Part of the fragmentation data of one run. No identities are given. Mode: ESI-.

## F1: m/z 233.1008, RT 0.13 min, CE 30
strong (>30%): 196.904 214.915
medium (5-30%): 154.946
weak (<5%): 83.051 136.938

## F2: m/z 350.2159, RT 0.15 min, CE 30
strong (>30%): 265.148
medium (5-30%): 61.990 96.960

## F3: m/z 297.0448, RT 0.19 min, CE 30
strong (>30%): 61.991 149.007 264.986 281.025
medium (5-30%): 59.014 76.973 79.955 116.928 119.013 125.100 131.002 178.982 183.015 184.019 213.195 257.252 260.878 260.941 278.954 281.001
weak (<5%): 65.015 199.177

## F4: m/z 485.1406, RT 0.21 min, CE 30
strong (>30%): 485.141
weak (<5%): 400.871 466.864

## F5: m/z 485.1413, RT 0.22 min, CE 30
strong (>30%): 485.140
weak (<5%): 400.875 423.209 448.868 466.860

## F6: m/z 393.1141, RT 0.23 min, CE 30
strong (>30%): 248.979 393.114
medium (5-30%): 59.013 61.989 146.966 255.236 265.145
weak (<5%): 121.949 231.036 286.975 374.859

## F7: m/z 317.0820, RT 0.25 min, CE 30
strong (>30%): 61.989 146.966 317.082
medium (5-30%): 116.929 176.898 194.906
weak (<5%): 212.048 255.232

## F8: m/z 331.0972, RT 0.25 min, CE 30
strong (>30%): 258.924 313.261
medium (5-30%): 61.991 96.957 160.940 212.042 214.911 232.921 246.037 248.972 288.076 298.052
weak (<5%): 188.942

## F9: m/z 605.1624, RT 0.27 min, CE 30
strong (>30%): 605.161
weak (<5%): 146.968 231.941 350.109 483.136

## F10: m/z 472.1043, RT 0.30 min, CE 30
strong (>30%): 61.988
medium (5-30%): 248.975
weak (<5%): 409.110

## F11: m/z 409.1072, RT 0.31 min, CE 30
strong (>30%): 409.109
weak (<5%): 212.047 265.149 288.076

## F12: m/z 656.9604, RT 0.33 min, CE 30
strong (>30%): 582.991 584.998 619.000 620.991
medium (5-30%): 146.969 231.942 316.918 401.898 511.053 545.022 547.004 547.031 547.059 549.050 579.979 581.003 581.034 583.017 585.030 618.971 620.966 622.021

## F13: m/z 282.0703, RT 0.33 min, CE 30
strong (>30%): 79.958
medium (5-30%): 61.988

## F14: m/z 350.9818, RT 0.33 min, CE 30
strong (>30%): 255.230 255.260
medium (5-30%): 79.955 80.967 114.929 188.945 266.139

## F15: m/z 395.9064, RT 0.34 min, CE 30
strong (>30%): 61.989 96.958

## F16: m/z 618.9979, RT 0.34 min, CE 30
strong (>30%): 583.013 619.001
medium (5-30%): 146.963

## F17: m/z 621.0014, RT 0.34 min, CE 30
strong (>30%): 146.957 549.049 621.003
medium (5-30%): 41.621

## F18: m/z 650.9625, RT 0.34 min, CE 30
strong (>30%): 579.009 614.960 614.992
medium (5-30%): 543.020 543.045 615.008

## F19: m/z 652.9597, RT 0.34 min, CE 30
strong (>30%): 543.033 579.019 581.007 616.982
medium (5-30%): 545.035 581.040 615.002

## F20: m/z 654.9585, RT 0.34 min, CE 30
strong (>30%): 618.980 654.963
medium (5-30%): 545.030 547.026 581.009 583.011 616.979 619.014
weak (<5%): 582.991 617.012

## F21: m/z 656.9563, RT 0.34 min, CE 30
strong (>30%): 545.026 547.038 581.016 583.003 583.031 585.013 618.991 620.979 621.002
medium (5-30%): 146.969 401.893 509.062 547.012 549.021 576.985 621.022 621.999

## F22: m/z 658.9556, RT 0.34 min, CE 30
strong (>30%): 549.034 620.984 622.988
medium (5-30%): 96.963 586.978 587.002 621.011 622.015

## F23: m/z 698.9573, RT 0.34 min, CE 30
strong (>30%): 618.988 619.008 698.961
medium (5-30%): 583.029 617.020
weak (<5%): 662.952

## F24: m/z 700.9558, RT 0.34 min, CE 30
strong (>30%): 585.023 620.990 621.016 700.964
medium (5-30%): 583.027 620.974
weak (<5%): 664.968

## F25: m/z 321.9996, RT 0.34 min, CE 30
strong (>30%): 79.957 80.967
medium (5-30%): 61.988 79.964

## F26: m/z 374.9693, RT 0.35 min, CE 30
strong (>30%): 59.014 61.989 114.927 279.233
medium (5-30%): 79.957 80.917

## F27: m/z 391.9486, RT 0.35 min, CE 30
strong (>30%): 96.963 114.925
medium (5-30%): 80.913 116.928

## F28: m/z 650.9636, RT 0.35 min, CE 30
strong (>30%): 543.033 579.009 579.028 614.971 614.998
medium (5-30%): 146.967 578.992

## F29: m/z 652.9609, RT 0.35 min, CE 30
strong (>30%): 581.011 616.986 652.961
medium (5-30%): 507.058 509.051 545.028 579.016 580.987 615.001
weak (<5%): 96.958 617.031

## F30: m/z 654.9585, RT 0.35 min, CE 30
strong (>30%): 583.003 618.980 654.963
medium (5-30%): 509.062 545.046 547.043 579.007 581.012 581.037 616.989 652.910
weak (<5%): 114.928 545.013 547.017 580.980

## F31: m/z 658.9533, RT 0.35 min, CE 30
strong (>30%): 620.979 621.010 622.970
medium (5-30%): 551.076 585.006 623.004

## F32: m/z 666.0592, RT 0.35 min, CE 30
strong (>30%): 666.065

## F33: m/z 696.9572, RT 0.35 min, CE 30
strong (>30%): 617.008 696.963
medium (5-30%): 545.031 581.010 581.035 616.976 617.046 658.950 660.978 666.063

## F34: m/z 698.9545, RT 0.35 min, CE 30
strong (>30%): 619.002
medium (5-30%): 583.029
weak (<5%): 583.068

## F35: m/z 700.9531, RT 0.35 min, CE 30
strong (>30%): 620.995 700.951
medium (5-30%): 585.011
weak (<5%): 621.021

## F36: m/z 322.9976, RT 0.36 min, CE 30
strong (>30%): 79.957 80.963 96.959

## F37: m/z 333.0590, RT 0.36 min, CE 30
strong (>30%): 61.988 79.957 96.962 146.966 296.862
medium (5-30%): 278.097
weak (<5%): 65.998

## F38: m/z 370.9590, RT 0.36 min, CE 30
strong (>30%): 59.015 79.958 96.956 98.968 223.019
medium (5-30%): 74.995 118.921

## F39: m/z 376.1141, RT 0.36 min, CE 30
strong (>30%): 96.962 136.041 161.033 200.057
medium (5-30%): 66.000 78.920 79.958 89.016 89.025 112.036 116.922 161.045 200.066 276.070

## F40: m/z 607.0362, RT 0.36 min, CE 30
strong (>30%): 491.085 527.068
medium (5-30%): 112.043

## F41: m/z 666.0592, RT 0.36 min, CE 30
strong (>30%): 666.062

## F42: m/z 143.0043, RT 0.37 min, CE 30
strong (>30%): 59.015 61.017 69.978

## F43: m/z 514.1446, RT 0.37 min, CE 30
strong (>30%): 230.009 276.050
medium (5-30%): 112.042 151.006 186.017 218.013 253.025 264.054 343.057
weak (<5%): 389.104

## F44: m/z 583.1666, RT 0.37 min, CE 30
strong (>30%): 123.009 236.057 345.071 583.170
medium (5-30%): 112.039 190.013 233.034 299.025 346.083 368.091 412.078 458.115 471.136
weak (<5%): 234.045 252.988 273.045 315.021 339.022 458.155 551.279

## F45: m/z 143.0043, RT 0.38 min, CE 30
strong (>30%): 69.975
medium (5-30%): 59.013 65.997

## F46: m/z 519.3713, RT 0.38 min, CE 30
strong (>30%): 519.374
medium (5-30%): 263.133
weak (<5%): 255.232 517.727

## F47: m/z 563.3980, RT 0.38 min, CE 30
strong (>30%): 563.401
weak (<5%): 307.158 547.407

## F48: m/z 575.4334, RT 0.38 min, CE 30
strong (>30%): 575.437
weak (<5%): 291.163 563.405

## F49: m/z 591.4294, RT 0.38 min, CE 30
strong (>30%): 591.431
weak (<5%): 307.158 335.190

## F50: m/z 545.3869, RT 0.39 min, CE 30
strong (>30%): 545.390
medium (5-30%): 263.132
weak (<5%): 281.246 519.375

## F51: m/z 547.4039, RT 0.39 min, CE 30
strong (>30%): 547.407
weak (<5%): 263.133 291.163

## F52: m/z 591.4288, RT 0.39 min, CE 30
strong (>30%): 591.429
weak (<5%): 307.158 335.189

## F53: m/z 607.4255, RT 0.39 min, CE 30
strong (>30%): 607.430
weak (<5%): 351.183 591.429

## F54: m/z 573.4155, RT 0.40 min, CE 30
strong (>30%): 573.420
weak (<5%): 291.164 421.225

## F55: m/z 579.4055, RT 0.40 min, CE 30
strong (>30%): 579.411
weak (<5%): 323.170

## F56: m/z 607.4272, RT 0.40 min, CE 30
strong (>30%): 607.434
weak (<5%): 323.167 351.184

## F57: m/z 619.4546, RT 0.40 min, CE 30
strong (>30%): 619.454
weak (<5%): 156.067 335.190 617.450

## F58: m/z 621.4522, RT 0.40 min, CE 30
strong (>30%): 621.459
weak (<5%): 337.186 619.459

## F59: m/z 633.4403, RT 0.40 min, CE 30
strong (>30%): 633.443
weak (<5%): 351.187 621.460

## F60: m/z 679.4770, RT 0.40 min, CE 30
strong (>30%): 679.483
weak (<5%): 635.452 677.319

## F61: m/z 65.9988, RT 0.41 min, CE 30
strong (>30%): 66.000

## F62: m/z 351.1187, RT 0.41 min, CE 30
strong (>30%): 124.040 156.068
medium (5-30%): 96.011 110.024 112.038 279.075
weak (<5%): 52.022 126.057 130.064 135.986 178.048 222.040 250.044

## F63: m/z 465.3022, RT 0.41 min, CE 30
strong (>30%): 465.305
weak (<5%): 96.959

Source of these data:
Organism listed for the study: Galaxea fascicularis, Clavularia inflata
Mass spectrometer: ABI Sciex 6600 TripleTOF
Sample: time: 72 h; treatment: control (27 °C); material: whole coral holobiont; method: HILIC, negative mode; chromatography: HILIC; ACQUITY UPLC BEH Amide (100 x 2.1mm,1.7um)
Title: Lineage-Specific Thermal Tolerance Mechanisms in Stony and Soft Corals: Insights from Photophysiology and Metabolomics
